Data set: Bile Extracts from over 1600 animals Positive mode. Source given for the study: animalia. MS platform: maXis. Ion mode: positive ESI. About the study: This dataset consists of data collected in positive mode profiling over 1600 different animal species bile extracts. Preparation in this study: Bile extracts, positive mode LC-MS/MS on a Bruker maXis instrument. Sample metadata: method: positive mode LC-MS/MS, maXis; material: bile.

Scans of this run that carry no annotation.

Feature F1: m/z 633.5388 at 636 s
strong (>30%): 158.9660 226.9503 633.5396
medium (5-30%): 263.1256 266.1666 294.9379 631.4177 631.5177
weak (<5%): 226.8867 236.2289 240.2312 362.9448

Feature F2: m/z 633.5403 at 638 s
strong (>30%): 158.9636 226.9517 633.5399
medium (5-30%): 227.9605 263.1161 266.1744 267.1840 362.9194 393.2234 631.4355 631.5154
weak (<5%): 253.2226 294.9377 507.4660 630.4731

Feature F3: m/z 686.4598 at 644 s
strong (>30%): 617.4728 617.5119 618.5164 619.5400
medium (5-30%): 135.1161 183.0654 203.0829 226.9505 276.9225 276.9517 313.2590 346.2055 426.3132 617.3689 617.4039 618.4004 618.4528 619.4059 619.4981 620.4570 620.5264 683.5599 683.6050 684.6003 684.6362

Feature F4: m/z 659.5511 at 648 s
strong (>30%): 659.5573
medium (5-30%): 105.0685 226.9586 274.2417 294.2015 295.1943 352.3462 591.4991 657.5239
weak (<5%): 109.0887 121.1005 187.1503 203.9958 252.9737 258.2253 371.1691 386.9412 454.2531

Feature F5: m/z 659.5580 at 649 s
strong (>30%): 659.5557
medium (5-30%): 274.2511
weak (<5%): 109.0975 123.1008 158.9505 163.0944 180.1741 204.0644 216.9251 226.9470 257.2188 276.2519 294.1954 296.1991 319.0569 588.5171 591.4153 591.4952 592.5020 656.3727 657.4891 657.5441

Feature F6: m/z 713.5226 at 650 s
strong (>30%): 645.5425 646.5421
medium (5-30%): 135.0026 158.9601 226.9512 301.2186 369.3336 373.2164 643.5248 645.3870 647.5433 647.5817
weak (<5%): 643.4673 645.2655 648.5475

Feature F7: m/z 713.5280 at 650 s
strong (>30%): 645.5399 646.5409
medium (5-30%): 643.5286 644.5159 644.5519 646.4692 647.5239
weak (<5%): 158.9676 643.4838

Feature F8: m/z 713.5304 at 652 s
strong (>30%): 645.5407 646.5448
medium (5-30%): 643.5315 647.5577
weak (<5%): 373.2090 645.4067 648.5677

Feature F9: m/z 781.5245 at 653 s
strong (>30%): 645.5461 646.5460
medium (5-30%): 158.9653 218.9091 226.9495 645.4001 646.4643 647.5468
weak (<5%): 643.5366

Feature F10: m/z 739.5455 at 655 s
strong (>30%): 671.5596 672.5558
medium (5-30%): 226.9454 671.3981 673.5721

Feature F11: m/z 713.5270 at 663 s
strong (>30%): 645.5402 646.5473 647.5573
medium (5-30%): 226.9505 643.5140 645.3873 646.4514 648.5509
weak (<5%): 647.4512 649.5677

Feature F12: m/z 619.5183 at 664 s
strong (>30%): 158.9651 190.9728 333.9353 351.9652 393.9673 415.9799 455.9853 477.9917 539.9947 558.0236 619.5218
medium (5-30%): 253.1167 264.2581 347.9702 351.9151 352.3364 413.9613 413.9929 415.9064 415.9412 476.0164 477.9408 483.1897 541.0447 557.9848 616.5530

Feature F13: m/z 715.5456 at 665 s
strong (>30%): 645.5386 646.5488 647.5591 648.5580
medium (5-30%): 107.0918 200.9533 226.9122 226.9510 247.2420 339.2585 358.2853 369.3462 645.4562 647.3736 649.5753 712.5986
weak (<5%): 175.1286 314.2926 339.2813 361.2744 370.3660 376.2174 645.3953 646.4098

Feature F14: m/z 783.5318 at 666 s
strong (>30%): 645.5504 646.5449 647.5621 648.5671
medium (5-30%): 158.9665 226.9526 243.9441 648.4656 649.5328 715.5677
weak (<5%): 151.1506 362.9416 415.2311 437.9684

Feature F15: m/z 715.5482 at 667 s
strong (>30%): 645.5408 646.5401 647.5561 648.5704
medium (5-30%): 158.9710 226.9539 645.4545 647.4080 649.5413
weak (<5%): 158.9534 165.1545 238.9838 310.9258 339.2729 369.3390 646.4169

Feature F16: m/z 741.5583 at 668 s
strong (>30%): 671.5666 673.5671 674.5788
medium (5-30%): 200.9524 226.9558 357.2791 671.4800 672.5092 672.5616 673.4340 673.4841 674.4944 675.5903
weak (<5%): 226.9202 268.9333 404.9086

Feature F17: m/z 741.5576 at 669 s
strong (>30%): 673.5732 674.5652
medium (5-30%): 158.9653 200.9499 336.9222 603.5143 671.5430 672.5555 673.4203 673.4677 674.4184 674.4721 675.5738
weak (<5%): 671.4775

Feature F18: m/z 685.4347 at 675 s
strong (>30%): 685.4387
medium (5-30%): 226.9451 362.9205 619.4755 619.5206 620.5165

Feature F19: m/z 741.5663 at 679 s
strong (>30%): 673.5768 674.5784
medium (5-30%): 158.9703 200.9548 226.9545 267.0849 336.9309 369.3175 671.5522 673.4266 674.4787 674.5275 675.5200 675.5963 738.6119
weak (<5%): 172.0664 199.9457 358.0732 361.2720 607.4472 671.4958 672.5244 672.5732

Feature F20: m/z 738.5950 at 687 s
strong (>30%): 670.6070 671.6129
medium (5-30%): 158.9628 226.9518 672.6054 673.5722

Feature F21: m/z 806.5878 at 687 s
strong (>30%): 670.6087 671.6098
medium (5-30%): 226.9491 362.9245 369.3510 672.6123 673.5740
weak (<5%): 158.9617 369.3279

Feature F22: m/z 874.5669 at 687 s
strong (>30%): 158.9639 226.9496
medium (5-30%): 362.9258 430.9129 670.6173 671.6094 673.5724

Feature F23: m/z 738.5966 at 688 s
strong (>30%): 670.6052 671.6094
medium (5-30%): 226.9492 672.6137
weak (<5%): 673.5857

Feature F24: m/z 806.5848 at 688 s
strong (>30%): 670.6094 671.6053
medium (5-30%): 226.9507 672.6110
weak (<5%): 673.5919

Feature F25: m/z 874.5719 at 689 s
strong (>30%): 158.9646 226.9511
medium (5-30%): 670.6166 671.6048
weak (<5%): 671.5462

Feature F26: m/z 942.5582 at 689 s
strong (>30%): 226.9505
medium (5-30%): 158.9624 294.9366 670.6151 671.6157

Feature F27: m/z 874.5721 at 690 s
strong (>30%): 158.9625 226.9516
medium (5-30%): 226.9075 670.6052 671.6091
weak (<5%): 226.8804 362.9309 672.6163

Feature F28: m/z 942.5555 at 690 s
strong (>30%): 226.9509
medium (5-30%): 158.9636 294.9325 670.6108
weak (<5%): 671.6069

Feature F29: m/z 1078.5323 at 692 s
strong (>30%): 226.9493
medium (5-30%): 158.9649 294.9092 294.9387 362.9244 430.9007
weak (<5%): 362.8532

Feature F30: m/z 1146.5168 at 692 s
strong (>30%): 226.9498 362.9247
medium (5-30%): 158.9624 227.9524 294.9374 430.9144 498.9055
weak (<5%): 226.8710 270.9831

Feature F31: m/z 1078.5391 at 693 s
strong (>30%): 226.9504
medium (5-30%): 158.9641 227.9591 294.9377 362.9234 430.9240

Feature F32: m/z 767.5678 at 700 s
strong (>30%): 226.9505 699.5921
medium (5-30%): 158.9637 294.9430 362.9266 383.2814 430.9088 700.6005 701.6015
weak (<5%): 327.2347

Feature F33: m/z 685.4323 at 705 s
strong (>30%): 685.4365
medium (5-30%): 158.9608 226.9185 226.9489 275.1181 294.9345 347.1805 349.2065 683.5925

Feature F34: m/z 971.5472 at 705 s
strong (>30%): 226.9501 430.9138
medium (5-30%): 158.9615 362.9281 498.8982 566.8798
weak (<5%): 294.9177 294.9431 566.8374

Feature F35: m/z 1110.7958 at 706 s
strong (>30%): 226.9488 362.9258 430.9141
medium (5-30%): 158.9562 158.9718 200.9525 226.9018 227.9527 228.9606 294.9417 363.9276 431.9206 498.8262 498.8919 560.0809 566.8916 634.8647 634.9011 702.8497 770.8474 771.8136
weak (<5%): 498.6901 499.8822 499.9354 608.8810

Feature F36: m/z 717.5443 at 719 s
strong (>30%): 226.9518 349.1987 717.5482
medium (5-30%): 158.9627 176.0680 200.9535 243.9358 311.9286 312.0430 350.2031
weak (<5%): 226.9107

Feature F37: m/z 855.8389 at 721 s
strong (>30%): 226.9486 243.9397
medium (5-30%): 107.9699 158.9505 158.9645 172.0346 176.0637 227.9497 228.9441 270.9822 294.9340 308.9576 311.0265 311.9417 312.0087 312.0344 312.9647 314.9781 362.8914 362.9263 379.9206 430.9234 447.9124 448.9195 451.2428 516.9310 582.9645 634.9031 853.7551

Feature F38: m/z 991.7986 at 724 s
strong (>30%): 226.9493
medium (5-30%): 158.9492 158.9653 200.9552 216.9166 233.2143 243.9426 264.9172 270.9867 280.9954 294.9376 310.9321 311.0089 311.9330 312.0303 362.9044 362.9282 363.9360 379.8828 379.9236 380.9469 381.9674 430.9177 441.2788 447.8587 447.9059 448.9400 456.8414 472.9122 498.8182 498.8910 514.8925 515.7711 515.8658 566.8959 597.3170

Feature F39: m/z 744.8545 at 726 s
strong (>30%): 200.9528 226.9502 270.9735 336.9296
medium (5-30%): 131.9847 135.0074 158.9579 200.9131 243.9478 268.9394 268.9774 271.9839 294.9305 362.9432 400.9290 403.0063 404.8560 404.9112 406.9332 430.8745 447.9091 464.8915 472.8596 472.8994 473.9203 474.9380 509.8936 540.8737 673.5701 673.6384 674.5767 674.6394 701.0721

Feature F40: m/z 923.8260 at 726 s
strong (>30%): 158.9655 226.9509
medium (5-30%): 200.9463 210.1462 218.9210 227.9394 243.9437 244.9730 268.9281 294.9417 311.9343 320.8692 336.8960 362.9306 378.9184 379.9073 430.9144 446.9033 447.8932 447.9509 498.9062 515.8799 582.9101 584.9085 922.0356
weak (<5%): 162.0517 216.1868 220.1266 383.0570 430.7987 430.8591 463.8499 516.8914 584.8419 656.2161 676.8321
